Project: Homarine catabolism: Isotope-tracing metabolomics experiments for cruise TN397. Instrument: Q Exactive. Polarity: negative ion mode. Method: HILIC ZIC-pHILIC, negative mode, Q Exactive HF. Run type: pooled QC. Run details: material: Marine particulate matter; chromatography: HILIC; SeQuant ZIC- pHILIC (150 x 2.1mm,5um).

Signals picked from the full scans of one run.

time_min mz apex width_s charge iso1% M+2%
23.66 98.0236 7.4e5 4 - - -
23.68 122.0349 8.4e5 10 - - -
23.72 98.0236 7.2e5 8 - - -
23.72 82.0286 6.9e5 10 - - -
23.72 61.9871 6.5e5 30 - - -
23.74 76.9902 7.4e5 16 - - -
23.75 75.9934 6.6e5 22 - - -
23.85 122.0349 8.8e5 9 - - -
23.85 82.0286 7.6e5 6 - - -
23.88 98.0236 1.0e6 6 - - -
23.89 122.0349 9.3e5 4 - - -
23.89 74.0235 6.8e5 35 - - -
23.98 99.0189 7.8e5 32 - - -
24.03 122.0349 1.2e6 8 - - -
24.03 107.0352 9.0e5 84 - - -
24.03 96.9686 8.0e5 27 - - -
24.04 61.9952 6.0e6 104 - - -
24.04 90.9702 2.8e6 156 - - -
24.04 75.9934 6.8e5 25 - - -
24.11 132.9833 1.0e6 23 - - -
24.12 109.0396 3.3e6 91 - - -
24.12 122.0349 1.3e6 5 - - -
24.12 95.0239 9.8e5 34 1 6 -
24.12 125.0346 8.1e5 47 - - -
24.12 111.0189 6.8e5 10 - - -
24.12 97.0396 6.5e5 23 - - -
24.12 108.0192 6.2e5 18 - - -
24.20 122.0349 1.1e6 5 - - -
24.21 95.0239 8.9e5 5 - - -
24.24 107.0240 1.0e6 59 - - -
24.24 61.0166 6.4e5 14 - - -
24.26 136.0507 1.2e6 75 - - -
24.26 82.0287 1.0e6 30 - - -
24.26 96.0080 6.3e5 46 - - -
24.26 108.0192 6.1e5 5 - - -
24.26 66.0085 5.9e5 71 - - -
24.28 97.0396 7.1e5 27 - - -
24.28 111.0189 6.2e5 10 - - -
24.35 122.0349 1.2e6 13 - - -
24.37 148.0508 7.4e5 94 - - -
24.37 108.0192 7.0e5 13 - - -
24.41 111.0189 6.2e5 11 - - -
24.43 76.9902 6.8e5 30 - - -
24.48 122.0349 1.2e6 5 - - -
24.48 82.0287 8.5e5 4 - - -
24.48 65.9973 6.3e5 71 - - -
24.51 96.9686 6.9e5 34 - - -
24.55 95.0239 1.0e6 17 - - -
24.55 74.0235 9.7e5 42 - - -
24.55 82.0287 9.4e5 21 - - -
24.55 99.0189 8.8e5 13 - - -
24.58 76.9868 1.7e6 33 - - -
24.58 65.0133 1.2e6 74 1 5 -
24.58 92.0243 1.1e6 83 1 6 -
24.58 73.0157 7.9e5 39 - - -
24.60 132.9834 1.1e6 34 - - -
24.60 94.9795 8.4e5 19 - - -
24.60 111.0189 7.2e5 9 - - -
24.60 61.0166 5.8e5 16 - - -
24.69 76.9868 1.0e6 18 - - -
24.75 122.0349 1.3e6 24 - - -
24.75 111.0189 7.3e5 17 - - -
24.77 95.0240 1.0e6 13 - - -
24.77 107.0240 9.1e5 15 - - -
24.77 134.0350 6.6e5 74 - - -
24.80 91.0290 1.6e6 87 - - -
24.86 86.0236 1.3e6 72 - - -
24.88 62.9961 4.6e6 104 - - -
24.89 80.9640 1.1e6 95 - - -
24.89 75.0076 9.6e5 79 - - -
24.89 125.0346 8.3e5 35 - - -
24.91 83.0239 4.5e6 83 - - -
24.91 68.0130 3.2e6 73 - - -
24.91 98.0236 1.4e6 65 - - -
24.91 95.0239 1.0e6 8 - - -
24.91 82.0287 9.6e5 7 - - -
24.91 113.0346 6.3e5 72 - - -
24.91 69.0082 6.0e5 70 - - -
24.95 122.0349 1.1e6 5 - - -
